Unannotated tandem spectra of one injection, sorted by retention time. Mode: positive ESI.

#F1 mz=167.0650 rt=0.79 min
m/z:
167.0650,162.0090,149.0552,143.9987,139.0824,125.9877,121.0902,120.9490,102.9618
rel_int:
999,146,34,141,115,104,51,88,81

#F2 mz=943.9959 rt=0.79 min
m/z:
943.9819,940.9476,929.1541,909.9489,846.8871,808.0851,764.9810,732.9669,712.8494,708.6576,691.8900,618.8357,592.9692,526.9594,394.9187,352.7784,342.9287,233.0808,219.0351
rel_int:
999,147,53,32,51,51,92,64,49,55,41,26,73,75,117,102,79,83,156

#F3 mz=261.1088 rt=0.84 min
m/z:
261.1075,238.0551,232.0992,221.1348,215.0614,200.9837,190.1450,174.0412,167.0732
rel_int:
999,17,29,18,17,21,22,24,22

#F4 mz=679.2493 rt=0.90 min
m/z:
450.8680,423.2628,399.0591,397.1421,367.1390,366.1342,366.0174,365.2307,365.1334,362.2056,355.2218,339.0825,338.1076,337.1030,333.2077,285.0819,267.0487,243.1199
rel_int:
11,12,11,12,32,253,12,10,999,14,11,17,157,464,11,15,11,13

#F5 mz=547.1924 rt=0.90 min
m/z:
511.3303,449.0873,415.1608,399.0249,365.1121,357.2415,339.1039,338.1070,338.0230,337.1028,336.9735,336.2309,320.9869,319.2137,299.9394,289.0876,285.0651,255.1201,234.0610,233.0802,233.0439,163.0807
rel_int:
13,21,13,12,27,15,35,214,12,999,21,18,12,19,13,15,20,17,18,148,18,27

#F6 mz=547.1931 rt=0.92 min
m/z:
418.0995,393.1624,386.9565,365.1294,339.1162,339.0852,338.1022,338.0185,337.1017,336.9786,336.8089,336.2220,307.9701,282.7897,281.0176,279.0552,234.0768,233.0780,207.0397,160.9886,112.9892,96.9892
rel_int:
12,12,10,17,27,28,211,11,999,26,11,16,16,11,11,12,22,139,16,16,14,11

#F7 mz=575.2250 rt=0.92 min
m/z:
532.3249,413.1292,374.0844,366.1394,365.1380,365.0199,340.3221,340.2921,338.1067,337.1046,337.0165,331.0013,325.2121,308.9961,305.0810,262.1445,262.1119,261.1546,261.1050,261.0283,251.2459,175.0258
rel_int:
31,43,56,138,835,39,36,25,211,999,26,37,39,24,29,24,80,44,432,33,29,27

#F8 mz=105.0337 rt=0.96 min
m/z:
105.1471,105.0352,105.0156
rel_int:
53,999,142

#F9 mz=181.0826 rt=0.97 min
m/z:
165.0929,163.1460,159.9667,157.9786,139.0784,135.0100,123.0719,122.9821,98.9319
rel_int:
811,434,811,999,943,717,924,961,622

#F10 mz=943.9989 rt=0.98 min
m/z:
944.0096,940.9139,929.6443,872.0452,811.2480,789.9059,731.1046,688.9510,574.1435,558.9269,459.4151,416.9064,415.0750,382.8868,352.8371,341.9189,337.1205,330.9612
rel_int:
999,142,46,109,39,120,39,107,103,87,111,87,81,127,116,155,63,77

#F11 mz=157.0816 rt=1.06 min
m/z:
157.0835,151.0243,141.0961,125.0275,121.0751,110.0704,89.0574
rel_int:
999,86,105,123,65,82,110

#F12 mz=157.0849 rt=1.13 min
m/z:
157.0852,139.1090
rel_int:
999,107

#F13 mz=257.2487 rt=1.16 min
m/z:
257.2496,247.0648,242.0181,241.1457,239.0908,234.9443,232.9670,221.1508,197.0130,191.0606,191.0240,163.0744,117.0945,94.0171
rel_int:
779,301,147,143,185,247,231,177,120,170,177,999,201,147

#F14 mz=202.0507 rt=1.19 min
m/z:
202.0476,199.9099,199.0781,185.0784,167.0679,109.1053
rel_int:
999,223,210,149,157,54

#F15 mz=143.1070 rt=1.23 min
m/z:
143.1096,125.0951,124.0737,107.0889,107.0702,97.1027,97.0797
rel_int:
999,165,139,307,214,195,185

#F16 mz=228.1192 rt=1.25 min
m/z:
217.0465,211.1801,211.0972,181.0586,165.0578,149.1693,149.0635,149.0279,105.0314,85.0649
rel_int:
153,35,716,239,175,45,999,137,363,194

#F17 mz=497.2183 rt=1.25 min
m/z:
442.0242,379.0029,372.0733,365.1419,357.1674,339.1017,338.1108,338.0577,337.1057,337.0606,337.0186,336.9939,336.2617,327.0443,321.0694,301.2220,264.0703,262.1074,261.1016,229.0713,227.0359,180.9940
rel_int:
35,38,32,98,42,88,198,50,999,387,48,58,40,55,38,24,67,27,69,55,43,58

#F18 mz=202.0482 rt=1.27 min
m/z:
202.0508,185.0735,185.0214,184.1090,183.1059,178.9910,175.1758,167.0695,167.0404,141.0953,137.0848,96.0681,95.0908
rel_int:
999,129,211,183,218,175,100,197,136,147,143,61,125

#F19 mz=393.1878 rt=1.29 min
m/z:
378.3287,377.2989,352.1732,347.1698,337.1087,283.0132,277.0891,253.0487,245.0134,234.0792,234.0518,233.2411,233.0813,233.0225,232.9125,232.2180,231.8818,184.1037,183.1045,173.0821,149.0036
rel_int:
60,33,51,19,41,28,61,48,43,215,79,20,999,49,22,13,18,70,187,35,78

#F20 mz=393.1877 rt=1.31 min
m/z:
377.1170,370.2217,352.1828,347.1931,345.1703,341.1605,337.0631,329.1794,267.0669,261.1095,234.0823,233.0757,215.0533,189.0383,184.1006,183.0803,167.0307,149.0259,113.1331
rel_int:
43,47,26,59,41,37,56,57,56,71,125,999,44,69,55,149,85,82,59

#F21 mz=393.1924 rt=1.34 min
m/z:
385.1893,377.3337,373.1978,347.1880,347.1699,338.7993,333.2971,330.0947,329.1737,328.1460,311.2187,263.2401,235.0947,234.0772,233.0806,233.0221,232.1569,201.0554,199.1720,183.0940,175.1205,167.0396
rel_int:
28,24,20,30,20,24,21,24,44,35,44,39,41,159,999,60,24,36,52,170,23,50

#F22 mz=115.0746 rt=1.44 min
m/z:
97.0696,97.0563
rel_int:
999,714

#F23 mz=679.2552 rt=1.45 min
m/z:
477.1156,399.2069,398.0465,395.2195,381.1036,367.1512,366.1343,366.0752,365.1354,365.0262,339.1127,338.1031,338.0346,337.1040,337.0280,302.0191,243.8286,243.0988,205.0442,195.0712,181.0465
rel_int:
18,18,11,10,19,28,214,11,999,15,23,110,12,449,30,17,13,12,11,12,13

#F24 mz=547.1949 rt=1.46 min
m/z:
394.0638,390.0726,388.1142,382.1632,366.1164,365.1462,339.1167,339.0822,338.1060,338.0710,338.0196,337.8188,337.1056,321.9294,291.9269,258.8789,234.0889,234.0634,233.0783,233.0256,219.1354,105.0317
rel_int:
13,14,13,11,22,12,28,26,132,87,21,14,999,16,17,12,12,11,102,17,16,19

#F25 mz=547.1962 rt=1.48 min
m/z:
424.1295,407.0721,390.0450,385.1515,370.9833,339.1051,339.0536,338.1061,337.2075,337.1030,337.0150,336.9916,336.8596,336.7565,329.1980,315.0931,235.0456,234.9938,234.0775,233.0756,205.0747,163.0882
rel_int:
22,23,18,14,14,30,33,249,14,999,36,32,22,14,13,16,15,22,16,117,24,16

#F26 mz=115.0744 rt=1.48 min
m/z:
115.0774,115.0546
rel_int:
999,104

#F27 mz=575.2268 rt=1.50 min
m/z:
546.9118,492.0549,431.1059,419.0000,382.9847,367.1447,366.1445,365.1326,365.0739,339.1026,338.1102,337.1000,337.0089,302.1386,299.0116,262.1147,261.1110,260.1076,234.0780,233.0729,183.0899,139.0290
rel_int:
46,39,36,41,62,44,188,697,81,34,137,999,36,36,39,87,332,38,42,91,30,41

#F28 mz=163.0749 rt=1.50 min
m/z:
163.0730,127.0744,105.0320,95.0862
rel_int:
999,118,627,186

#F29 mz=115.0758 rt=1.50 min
m/z:
115.0742,97.0684
rel_int:
999,195

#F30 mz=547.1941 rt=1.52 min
m/z:
545.2719,523.2626,523.1952,517.0609,475.1020,407.0500,389.0576,384.8767,362.0613,339.1111,338.1052,337.3121,337.1027,335.2177,313.1833,293.1452,274.1470,234.0817,233.0761,215.0564,207.8705,151.0574
rel_int:
19,18,19,16,13,20,16,16,15,75,262,22,999,16,16,13,14,28,145,16,13,15

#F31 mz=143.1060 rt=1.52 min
m/z:
143.1099,129.1586,125.0952,108.0879,97.1042,78.9372
rel_int:
999,95,283,108,99,91

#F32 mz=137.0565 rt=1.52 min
m/z:
137.0587,119.0772
rel_int:
999,133

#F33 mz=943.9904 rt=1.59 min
m/z:
943.9786,941.5140,928.3096,865.6119,729.5805,688.8102,685.2964,602.1894,581.0290,525.1754,420.9785
rel_int:
999,128,30,22,27,72,32,75,37,69,77

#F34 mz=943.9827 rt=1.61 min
m/z:
943.9916,941.1065,902.0408,901.9311,791.0270,663.2607,633.3243,542.3036,465.8225,461.0745,353.1255,337.1082,217.0742,104.9361
rel_int:
999,44,84,77,52,100,73,102,73,203,61,73,127,71

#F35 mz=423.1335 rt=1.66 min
m/z:
421.1693,367.1788,311.1294,305.1510,295.1104,292.0926,292.0500,291.0873,269.0964,261.1132,229.0333,227.0707,200.0148,181.0791,180.9856,166.0506,165.0537,147.0496,139.0458,139.0183,123.0434,121.0958
rel_int:
69,64,137,65,74,153,176,999,69,113,72,103,72,83,81,64,118,154,76,153,149,91

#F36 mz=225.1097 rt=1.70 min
m/z:
225.1068,219.0546,207.1703,159.9630,149.0623,113.9560,107.0473,105.0304,95.0437
rel_int:
999,182,150,166,185,199,176,146,208

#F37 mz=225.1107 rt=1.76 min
m/z:
225.1115,213.9766,207.1254,206.0293,171.1452,169.0812,163.0735,105.0330
rel_int:
999,108,106,165,104,167,124,113

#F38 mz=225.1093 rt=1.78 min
m/z:
225.1112,208.0565,205.0855,183.0203,169.0143
rel_int:
999,64,169,95,234

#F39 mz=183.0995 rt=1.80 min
m/z:
167.0665,165.0870,164.0444,159.9655,137.0570,136.0813,123.0679,97.1052,95.0436
rel_int:
404,999,345,456,456,360,360,323,389

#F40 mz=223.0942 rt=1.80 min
m/z:
223.0971,217.0762,208.1813,206.7760,206.0716,205.9074,205.0239
rel_int:
999,84,29,41,184,62,143

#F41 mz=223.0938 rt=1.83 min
m/z:
223.0906,217.0830,147.0785
rel_int:
999,32,91

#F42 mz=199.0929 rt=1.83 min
m/z:
183.1041,182.1217,182.0921,181.1587,181.0872,166.0463,163.1513,160.9917,111.0875,105.0392
rel_int:
799,322,422,999,777,666,721,588,544,677

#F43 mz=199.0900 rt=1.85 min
m/z:
199.0909,183.2142,183.0477,182.8828,181.0874,181.0658,166.0612,152.1070,123.0755
rel_int:
999,51,121,57,78,125,108,137,131

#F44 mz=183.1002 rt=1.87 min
m/z:
177.9810,167.1068,165.0918,159.9720,137.0995,137.0856,125.0643,123.0677,119.0882,119.0746,113.0583,97.9446,97.0662,95.0891,95.0391,88.9184
rel_int:
323,451,579,999,443,398,323,473,375,375,451,345,796,390,323,330

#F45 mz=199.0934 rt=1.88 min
m/z:
199.0944,194.9883,194.9246,184.8128,183.1320,183.1011,181.0796,181.0587,165.0976,157.0672,122.0939,93.0702
rel_int:
999,88,32,75,63,58,102,57,66,49,49,63

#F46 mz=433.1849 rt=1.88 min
m/z:
412.0699,373.0785,370.9407,313.0746,282.9580,261.0953,243.9738,243.0585,241.0471,235.0531,234.0834,234.0708,233.0765,233.0136,225.1005,224.0969,223.0881,215.0751,199.0848,195.0935,181.0131,177.0561
rel_int:
65,68,91,63,97,63,77,109,67,88,198,167,999,149,95,112,330,95,58,98,81,84

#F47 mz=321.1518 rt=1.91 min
m/z:
321.1523,319.2476,319.1524,319.1153,305.1686,304.1295,303.1432,303.0811,298.1256,278.8040,257.0056,245.0696,215.0215,145.0864
rel_int:
999,68,81,56,76,118,250,126,23,50,68,44,51,80

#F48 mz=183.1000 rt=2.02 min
m/z:
183.0983,165.0922,159.9586,155.1123,155.0932,142.9018,137.0982,137.0753,117.9570,109.1029,107.0767,93.0406
rel_int:
999,63,102,75,61,39,49,34,57,80,67,73

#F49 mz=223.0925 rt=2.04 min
m/z:
223.0956,219.0844,207.1080,167.0769,166.0416,165.0916
rel_int:
999,52,45,113,40,54

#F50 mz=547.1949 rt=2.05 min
m/z:
397.1162,365.1135,339.0999,338.1083,338.0089,337.1591,337.1044,336.9225,320.1082,315.1299,307.0011,287.0385,282.0293,274.0589,244.0573,239.1329,236.0831,234.0632,233.0807,233.0213,197.0905,162.0742
rel_int:
25,19,22,284,17,19,999,18,17,24,16,18,17,18,20,17,21,22,231,18,20,17

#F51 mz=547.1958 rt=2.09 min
m/z:
449.1625,409.1295,401.2048,393.0800,366.1456,345.0782,339.1018,338.1090,337.9775,337.1043,337.0524,336.9949,315.0927,307.1517,303.0894,277.9534,268.9582,247.9247,236.0878,234.0941,234.0698,233.0807
rel_int:
16,21,16,18,27,16,36,320,19,999,123,28,18,19,17,17,17,16,16,24,20,118

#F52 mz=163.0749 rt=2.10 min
m/z:
163.0733,105.0324,104.9967,101.0962
rel_int:
999,436,94,137

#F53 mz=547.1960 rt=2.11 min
m/z:
526.9804,526.0129,383.0150,382.1592,379.0964,373.2163,368.0782,365.1348,365.0864,339.1320,338.1074,338.0323,337.1035,337.0122,313.2062,311.1675,284.0339,261.0745,235.0885,233.0778,209.0783,163.0625
rel_int:
17,23,16,12,12,18,12,13,15,15,212,19,999,33,14,15,13,20,26,179,14,15

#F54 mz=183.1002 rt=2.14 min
m/z:
183.0983,168.0428,166.0885,165.0772,159.9750,153.0572,148.9743,141.9475,131.9757,123.0768,113.9573,109.0957,97.0652,93.0691
rel_int:
999,51,64,79,32,60,69,67,84,64,39,100,67,128

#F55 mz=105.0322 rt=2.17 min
m/z:
105.0342,81.0285
rel_int:
999,169

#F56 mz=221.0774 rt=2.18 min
m/z:
221.0743,205.0986,203.1756,203.1259,203.0937,199.0612,185.0820,183.0625,179.0053,174.0650,166.0073,161.0002,153.0506,136.1078,136.0923,123.0770,105.8752,105.0321,94.0664
rel_int:
999,59,30,26,30,47,41,27,38,38,36,59,29,52,40,30,19,86,65

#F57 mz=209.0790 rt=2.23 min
m/z:
209.0783,207.1394,201.0046,194.0546,194.0118,191.1026,173.0931,166.0665,163.1228,149.0617,149.0331,105.0325,95.0464,94.0779
rel_int:
999,20,12,35,40,14,21,15,18,184,63,36,23,28

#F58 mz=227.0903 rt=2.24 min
m/z:
212.1047,211.0929,210.0816,209.0737,196.0762,189.1454,184.0707,181.0899,166.0890,161.0875,159.0476,154.0547,153.9595,149.0634,143.0776,140.1147,139.0728,137.0576,110.9780,107.0885,87.0477
rel_int:
546,999,470,580,350,376,546,495,171,555,529,461,384,470,435,393,427,427,470,410,376

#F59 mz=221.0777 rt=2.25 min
m/z:
221.0815,209.0409,207.1378,206.9549,199.0388,185.1168,179.0099,165.0367,161.0990,160.9536,143.0582,136.1077,109.0975
rel_int:
999,159,151,104,65,94,112,136,45,57,51,71,57

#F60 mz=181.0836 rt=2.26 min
m/z:
181.0822,163.0790,159.9663,148.9899,141.9589,139.0483,134.0093,123.1065
rel_int:
999,726,93,230,99,146,177,168

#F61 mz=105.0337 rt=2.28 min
m/z:
105.0737,105.0329
rel_int:
171,999

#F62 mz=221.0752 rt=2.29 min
m/z:
217.0782,209.0826,203.0573,199.0006,163.0290,156.9526
rel_int:
848,999,923,660,396,961

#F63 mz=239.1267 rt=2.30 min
m/z:
239.1242,233.0552,212.0948,212.0143,198.0827,196.9972,194.0405,193.0546,183.0904,181.0824,179.0941,163.1173,163.0732,163.0234,149.0112,133.0964,117.0832,109.1032,105.0656,105.0366,98.9793,97.0595
rel_int:
627,113,89,73,71,109,167,96,171,149,127,91,999,118,89,129,145,220,118,182,120,131

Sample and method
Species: Homo sapiens
Mass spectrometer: maXis
Method: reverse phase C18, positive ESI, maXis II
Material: skin swab
Treatment: decomposition of donor body outdoors
Clinical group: deceased
Extract: 80% methanol
Title: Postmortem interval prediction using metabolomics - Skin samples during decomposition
